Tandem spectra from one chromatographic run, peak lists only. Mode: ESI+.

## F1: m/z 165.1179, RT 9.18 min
| m/z | rel. int. |
|---|---|
| 147.091 | 48 |
| 124.089 | 100 |

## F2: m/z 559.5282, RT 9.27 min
| m/z | rel. int. |
|---|---|
| 557.350 | 27 |
| 523.132 | 68 |
| 418.272 | 66 |
| 415.097 | 77 |
| 398.273 | 76 |
| 395.865 | 55 |
| 395.217 | 100 |
| 393.044 | 42 |
| 345.165 | 16 |
| 337.912 | 36 |
| 333.917 | 51 |
| 309.242 | 45 |
| 268.127 | 64 |
| 267.194 | 39 |
| 264.085 | 99 |
| 216.016 | 68 |
| 176.067 | 80 |
| 172.006 | 48 |
| 170.028 | 43 |
| 125.090 | 47 |

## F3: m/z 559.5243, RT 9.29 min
| m/z | rel. int. |
|---|---|
| 559.522 | 100 |
| 557.544 | 8 |
| 515.330 | 14 |
| 475.262 | 8 |
| 473.446 | 9 |
| 447.209 | 9 |
| 440.943 | 8 |
| 393.655 | 5 |
| 371.083 | 11 |
| 365.973 | 10 |
| 356.775 | 3 |
| 346.968 | 9 |
| 343.783 | 10 |
| 314.991 | 11 |
| 286.810 | 9 |
| 251.069 | 17 |
| 216.008 | 6 |
| 213.166 | 18 |
| 182.093 | 15 |
| 174.017 | 15 |
| 168.037 | 9 |

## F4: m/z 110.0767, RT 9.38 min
| m/z | rel. int. |
|---|---|
| 110.072 | 100 |
| 109.465 | 5 |
| 109.081 | 32 |

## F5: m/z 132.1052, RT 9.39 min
| m/z | rel. int. |
|---|---|
| 132.103 | 100 |
| 130.093 | 14 |
| 86.096 | 20 |

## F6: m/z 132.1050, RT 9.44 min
| m/z | rel. int. |
|---|---|
| 132.104 | 100 |
| 86.097 | 90 |
| 85.121 | 20 |

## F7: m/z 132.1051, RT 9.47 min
| m/z | rel. int. |
|---|---|
| 132.104 | 100 |
| 86.095 | 35 |

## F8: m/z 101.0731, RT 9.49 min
| m/z | rel. int. |
|---|---|
| 101.512 | 6 |
| 101.074 | 100 |

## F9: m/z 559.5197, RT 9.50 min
| m/z | rel. int. |
|---|---|
| 559.512 | 100 |
| 512.190 | 15 |
| 424.717 | 12 |
| 401.202 | 16 |
| 394.135 | 11 |
| 393.888 | 15 |
| 390.975 | 14 |
| 385.194 | 11 |
| 373.046 | 15 |
| 347.981 | 11 |
| 283.099 | 16 |
| 277.150 | 16 |
| 251.054 | 11 |
| 233.945 | 24 |
| 215.079 | 16 |
| 207.119 | 17 |
| 195.974 | 13 |
| 187.911 | 11 |
| 181.118 | 14 |
| 174.064 | 11 |
| 170.029 | 12 |
| 82.946 | 18 |

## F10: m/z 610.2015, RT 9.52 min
| m/z | rel. int. |
|---|---|
| 608.469 | 26 |
| 550.448 | 24 |
| 490.318 | 25 |
| 477.826 | 33 |
| 439.198 | 26 |
| 397.101 | 34 |
| 375.081 | 24 |
| 359.040 | 33 |
| 357.244 | 27 |
| 357.063 | 65 |
| 355.069 | 100 |
| 324.991 | 23 |
| 312.257 | 30 |
| 299.068 | 37 |
| 295.894 | 25 |
| 289.937 | 34 |
| 281.052 | 40 |
| 280.252 | 36 |
| 239.100 | 34 |
| 225.032 | 31 |
| 197.082 | 29 |
| 176.045 | 27 |

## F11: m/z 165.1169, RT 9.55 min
| m/z | rel. int. |
|---|---|
| 165.113 | 100 |
| 124.087 | 26 |
| 123.068 | 30 |
| 112.064 | 22 |
| 95.062 | 20 |

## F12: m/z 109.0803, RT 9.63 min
| m/z | rel. int. |
|---|---|
| 109.096 | 37 |
| 109.073 | 100 |
| 108.081 | 39 |

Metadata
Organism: Homo sapiens
Mass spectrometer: maXis
Preparation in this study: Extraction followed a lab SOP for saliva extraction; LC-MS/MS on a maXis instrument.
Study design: Cultures of human cells and their media were analysed by LC-MS on a maXis instrument.
Method: maXis
Material: cell culture
Study: Human cell cultures
Tags: cell cultures, media
